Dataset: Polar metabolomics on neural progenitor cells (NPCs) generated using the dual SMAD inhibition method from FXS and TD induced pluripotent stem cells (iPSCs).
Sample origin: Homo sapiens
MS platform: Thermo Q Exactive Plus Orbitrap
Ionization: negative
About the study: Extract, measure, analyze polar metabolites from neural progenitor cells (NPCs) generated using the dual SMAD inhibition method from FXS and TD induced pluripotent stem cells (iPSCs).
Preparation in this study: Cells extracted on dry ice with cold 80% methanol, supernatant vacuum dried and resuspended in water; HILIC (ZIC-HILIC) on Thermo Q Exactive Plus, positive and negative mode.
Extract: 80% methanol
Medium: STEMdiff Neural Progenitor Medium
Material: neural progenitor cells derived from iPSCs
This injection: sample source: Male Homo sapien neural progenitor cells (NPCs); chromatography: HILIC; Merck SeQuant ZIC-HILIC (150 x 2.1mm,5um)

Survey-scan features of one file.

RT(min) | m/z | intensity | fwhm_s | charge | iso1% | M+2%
9.87 | 146.035 | 8.7e5 | 24 | - | - | -
9.87 | 138.066 | 8.7e5 | 34 | - | - | -
9.87 | 161.046 | 8.4e5 | 26 | - | - | -
9.87 | 164.046 | 7.6e5 | 24 | - | - | -
9.87 | 114.018 | 6.5e5 | 34 | - | - | -
9.87 | 134.071 | 6.5e5 | 24 | - | - | -
9.87 | 184.062 | 6.2e5 | 24 | - | - | -
9.87 | 123.019 | 6.1e5 | 46 | - | - | -
9.87 | 108.055 | 5.6e5 | 46 | - | - | -
9.87 | 120.019 | 5.1e5 | 24 | - | - | -
9.87 | 140.045 | 4.9e5 | 34 | - | - | -
9.87 | 185.082 | 4.7e5 | 24 | - | - | -
9.87 | 117.020 | 4.5e5 | 14 | - | - | -
9.87 | 160.062 | 4.2e5 | 23 | - | - | -
9.87 | 165.077 | 4.1e5 | 40 | - | - | -
9.87 | 110.043 | 4.0e5 | 43 | - | - | -
9.87 | 312.978 | 3.4e5 | 12 | 1 | 6 | -
9.87 | 293.990 | 3.4e5 | 8 | - | - | -
9.87 | 162.030 | 3.0e5 | 24 | - | - | -
9.87 | 117.045 | 2.9e5 | 23 | - | - | -
9.87 | 391.967 | 2.8e5 | 10 | - | - | -
9.87 | 143.035 | 2.6e5 | 23 | - | - | -
9.87 | 168.040 | 2.4e5 | 14 | - | - | -
9.87 | 123.030 | 2.4e5 | 24 | - | - | -
9.87 | 126.019 | 1.7e5 | 11 | - | - | -
9.87 | 220.084 | 1.7e5 | 10 | - | - | -
9.87 | 192.077 | 1.6e5 | 14 | - | - | -
9.87 | 139.014 | 1.6e5 | 10 | - | - | -
9.87 | 125.071 | 1.6e5 | 39 | - | - | -
9.87 | 93.044 | 1.5e5 | 34 | - | - | -
9.87 | 153.066 | 1.4e5 | 39 | - | - | -
9.87 | 106.043 | 1.4e5 | 9 | - | - | -
9.87 | 137.071 | 1.4e5 | 21 | - | - | -
9.87 | 167.045 | 1.3e5 | 7 | - | - | -
9.87 | 112.003 | 1.3e5 | 11 | - | - | -
9.87 | 126.055 | 1.3e5 | 16 | - | - | -
9.87 | 168.077 | 1.3e5 | 11 | - | - | -
9.87 | 152.082 | 1.3e5 | 10 | - | - | -
9.87 | 85.039 | 1.2e5 | 6 | - | - | -
9.87 | 139.061 | 1.2e5 | 11 | - | - | -
9.89 | 152.045 | 7.6e5 | 24 | - | - | -
9.89 | 94.003 | 6.0e5 | 16 | - | - | -
9.89 | 76.003 | 3.6e5 | 16 | - | - | -
9.89 | 141.029 | 2.7e5 | 13 | - | - | -
9.89 | 84.019 | 2.7e5 | 7 | - | - | -
9.89 | 97.003 | 2.6e5 | 31 | - | - | -
9.89 | 76.987 | 2.1e5 | 30 | - | - | -
9.89 | 102.018 | 2.1e5 | 31 | - | - | -
9.89 | 127.014 | 2.1e5 | 14 | - | - | -
9.89 | 129.029 | 2.0e5 | 13 | - | - | -
9.89 | 185.111 | 1.6e5 | 73 | - | - | -
9.89 | 166.025 | 1.4e5 | 7 | - | - | -
9.89 | 101.034 | 1.4e5 | 57 | - | - | -
9.90 | 423.023 | 3.8e5 | 8 | 1 | 18 | -
9.92 | 625.936 | 5.9e5 | 14 | 1 | 35 | 19
9.92 | 170.996 | 2.7e5 | 76 | - | - | -
9.92 | 152.985 | 2.4e5 | 10 | - | - | -
9.92 | 264.474 | 2.2e5 | 10 | - | - | -
9.92 | 346.948 | 1.7e5 | 16 | - | - | -
9.92 | 422.026 | 1.2e5 | 9 | - | - | -
9.92 | 603.966 | 1.5e5 | 15 | - | - | -
9.92 | 282.522 | 1.2e5 | 11 | - | - | -
9.94 | 545.969 | 5.5e5 | 11 | 1 | 25 | 15
9.94 | 723.913 | 3.7e5 | 16 | - | - | -
9.94 | 328.937 | 3.5e5 | 12 | 1 | 9 | -
9.94 | 390.955 | 2.3e5 | 16 | - | - | -
9.94 | 516.973 | 1.6e5 | 13 | 2 | 41 | -
9.94 | 392.904 | 1.3e5 | 11 | - | - | -
9.95 | 546.504 | 1.5e5 | 10 | 2 | 36 | -
9.97 | 160.051 | 9.8e5 | 24 | - | - | -
9.97 | 198.078 | 8.6e5 | 24 | - | - | -
9.97 | 282.020 | 8.3e5 | 11 | 1 | 10 | -
9.97 | 133.040 | 7.9e5 | 26 | - | - | -
9.97 | 117.020 | 5.6e5 | 10 | - | - | -
9.97 | 200.057 | 5.1e5 | 24 | - | - | -
9.97 | 80.964 | 4.8e5 | 6 | - | - | -
9.97 | 134.046 | 4.8e5 | 46 | - | - | -
9.97 | 147.030 | 4.8e5 | 24 | - | - | -
9.97 | 205.072 | 4.8e5 | 24 | - | - | -
9.97 | 212.094 | 4.7e5 | 23 | - | - | -
9.97 | 200.094 | 4.5e5 | 26 | - | - | -
9.97 | 196.062 | 4.3e5 | 24 | - | - | -
9.97 | 89.013 | 4.2e5 | 23 | - | - | -
9.97 | 169.051 | 4.2e5 | 23 | - | - | -
9.97 | 237.089 | 4.0e5 | 3 | - | - | -
9.97 | 226.073 | 3.8e5 | 3 | - | - | -
9.97 | 142.040 | 3.8e5 | 24 | - | - | -
9.97 | 199.073 | 3.7e5 | 10 | - | - | -
9.97 | 158.035 | 3.7e5 | 26 | - | - | -
9.97 | 199.062 | 3.7e5 | 23 | - | - | -
9.97 | 229.084 | 3.5e5 | 9 | - | - | -
9.97 | 135.019 | 3.4e5 | 21 | - | - | -
9.97 | 243.100 | 3.4e5 | 3 | - | - | -
9.97 | 118.003 | 3.1e5 | 23 | - | - | -
9.97 | 172.051 | 3.1e5 | 23 | - | - | -
9.97 | 155.035 | 2.9e5 | 10 | - | - | -
9.97 | 182.046 | 2.7e5 | 10 | - | - | -
9.97 | 170.046 | 2.7e5 | 21 | - | - | -
9.97 | 212.057 | 2.5e5 | 10 | - | - | -
9.97 | 190.061 | 2.4e5 | 23 | - | - | -
9.97 | 240.089 | 2.4e5 | 10 | - | - | -
9.97 | 253.084 | 2.3e5 | 3 | - | - | -
9.97 | 251.105 | 2.3e5 | 3 | - | - | -
9.97 | 115.029 | 2.2e5 | 23 | - | - | -
9.97 | 252.100 | 2.1e5 | 3 | - | - | -
9.97 | 224.094 | 2.1e5 | 9 | - | - | -
9.97 | 264.100 | 2.0e5 | 3 | - | - | -
9.97 | 223.073 | 2.0e5 | 17 | - | - | -
9.97 | 269.116 | 2.0e5 | 4 | - | - | -
9.97 | 144.019 | 2.0e5 | 21 | - | - | -
9.97 | 227.068 | 1.9e5 | 3 | - | - | -
9.97 | 239.068 | 1.8e5 | 9 | - | - | -
9.97 | 259.095 | 1.8e5 | 10 | - | - | -
9.97 | 182.963 | 1.7e5 | 247 | - | - | -
9.97 | 217.084 | 1.7e5 | 14 | - | - | -
9.97 | 258.100 | 1.7e5 | 4 | - | - | -
9.97 | 254.105 | 1.4e5 | 4 | - | - | -
9.97 | 271.095 | 1.4e5 | 17 | - | - | -
9.97 | 181.051 | 1.4e5 | 6 | - | - | -
9.97 | 249.089 | 1.4e5 | 4 | - | - | -
9.97 | 174.030 | 1.3e5 | 11 | - | - | -
9.97 | 222.078 | 1.3e5 | 4 | - | - | -
9.97 | 234.099 | 1.2e5 | 33 | - | - | -
9.97 | 250.085 | 1.2e5 | 3 | - | - | -
9.97 | 256.095 | 1.2e5 | 7 | - | - | -
9.97 | 201.041 | 1.2e5 | 6 | - | - | -
9.97 | 252.089 | 1.2e5 | 4 | - | - | -
9.97 | 427.026 | 1.2e5 | 13 | - | - | -
9.97 | 228.052 | 1.2e5 | 3 | - | - | -
9.97 | 587.030 | 1.7e5 | 14 | - | - | -
9.97 | 647.917 | 1.3e5 | 19 | 1 | 31 | -
9.99 | 177.077 | 9.0e5 | 24 | - | - | -
9.99 | 213.089 | 5.4e5 | 24 | - | - | -
9.99 | 685.008 | 2.2e5 | 11 | - | - | -
9.99 | 189.041 | 2.2e5 | 24 | - | - | -
9.99 | 207.088 | 2.0e5 | 13 | - | - | -
9.99 | 218.104 | 1.9e5 | 44 | - | - | -
9.99 | 215.068 | 1.6e5 | 10 | - | - | -
10.01 | 115.014 | 3.6e5 | 24 | - | - | -
10.01 | 122.071 | 1.8e5 | 27 | - | - | -
10.01 | 164.057 | 1.2e5 | 13 | - | - | -
10.04 | 95.024 | 1.0e6 | 46 | - | - | -
10.04 | 173.082 | 7.8e5 | 24 | - | - | -
10.04 | 289.116 | 7.7e5 | 9 | 1 | 10 | -
10.04 | 138.030 | 5.8e5 | 44 | - | - | -
10.04 | 162.077 | 3.6e5 | 23 | - | - | -
10.04 | 98.035 | 3.6e5 | 33 | - | - | -
10.04 | 104.024 | 3.3e5 | 24 | - | - | -
10.04 | 272.000 | 3.3e5 | 11 | - | - | -
10.04 | 135.066 | 3.2e5 | 44 | - | - | -
10.04 | 217.073 | 2.6e5 | 26 | - | - | -
10.04 | 172.070 | 2.3e5 | 24 | - | - | -
10.04 | 219.088 | 2.2e5 | 23 | - | - | -
10.04 | 126.018 | 1.8e5 | 19 | - | - | -
10.04 | 187.081 | 1.6e5 | 20 | - | - | -
10.04 | 119.035 | 1.6e5 | 21 | - | - | -
10.04 | 156.041 | 1.5e5 | 7 | - | - | -
10.04 | 106.048 | 1.4e5 | 16 | - | - | -
10.04 | 149.082 | 1.4e5 | 21 | - | - | -
10.04 | 152.082 | 1.3e5 | 7 | - | - | -
10.04 | 139.061 | 1.2e5 | 7 | - | - | -
10.04 | 204.052 | 1.2e5 | 16 | - | - | -
10.04 | 199.097 | 1.2e5 | 33 | - | - | -
10.04 | 387.093 | 2.0e5 | 10 | - | - | -
10.06 | 189.051 | 7.7e5 | 11 | - | - | -
10.06 | 625.946 | 2.8e5 | 7 | - | - | -
10.06 | 182.056 | 1.6e5 | 19 | - | - | -
10.06 | 99.055 | 1.4e5 | 49 | - | - | -
10.06 | 168.077 | 1.2e5 | 16 | - | - | -
10.07 | 362.051 | 2.8e5 | 10 | - | - | -
10.07 | 317.099 | 2.7e5 | 7 | 1 | 12 | -
10.09 | 314.880 | 4.8e5 | 13 | - | - | -
10.09 | 319.044 | 4.3e5 | 10 | 1 | 10 | -
10.09 | 536.069 | 3.1e5 | 9 | 1 | 15 | -
10.11 | 426.012 | 3.2e5 | 8 | 1 | 11 | -
10.11 | 356.862 | 1.5e5 | 15 | - | - | -
10.11 | 338.989 | 1.2e5 | 9 | - | - | -
10.13 | 241.012 | 2.8e5 | 9 | - | - | -
10.16 | 357.000 | 9.4e5 | 9 | 1 | 8 | -
10.16 | 349.054 | 1.9e5 | 11 | - | - | -
10.16 | 416.966 | 2.0e5 | 7 | - | - | -
10.16 | 476.959 | 1.8e5 | 11 | - | - | -
10.16 | 519.053 | 1.5e5 | 7 | - | - | -
10.20 | 378.981 | 2.3e5 | 10 | - | - | -
10.20 | 545.103 | 1.4e5 | 7 | 1 | 22 | -
10.21 | 563.114 | 1.0e6 | 10 | 1 | 20 | 5
10.21 | 425.081 | 1.6e5 | 12 | 1 | 16 | -
10.23 | 215.068 | 1.3e5 | 16 | - | - | -
10.23 | 303.098 | 1.4e5 | 13 | - | - | -
10.25 | 217.073 | 1.9e5 | 16 | - | - | -
10.25 | 275.089 | 1.8e5 | 10 | - | - | -
10.25 | 170.046 | 1.4e5 | 14 | - | - | -
10.25 | 134.054 | 1.2e5 | 9 | - | - | -
10.26 | 473.082 | 2.3e5 | 11 | - | - | -
10.26 | 540.994 | 1.2e5 | 13 | - | - | -
10.28 | 151.037 | 9.9e5 | 11 | 2 | 14 | -
10.28 | 461.028 | 9.8e5 | 13 | - | - | -
10.28 | 423.043 | 7.4e5 | 11 | 1 | 15 | -
10.28 | 146.045 | 5.7e5 | 14 | - | - | -
10.28 | 130.032 | 4.1e5 | 11 | - | - | -
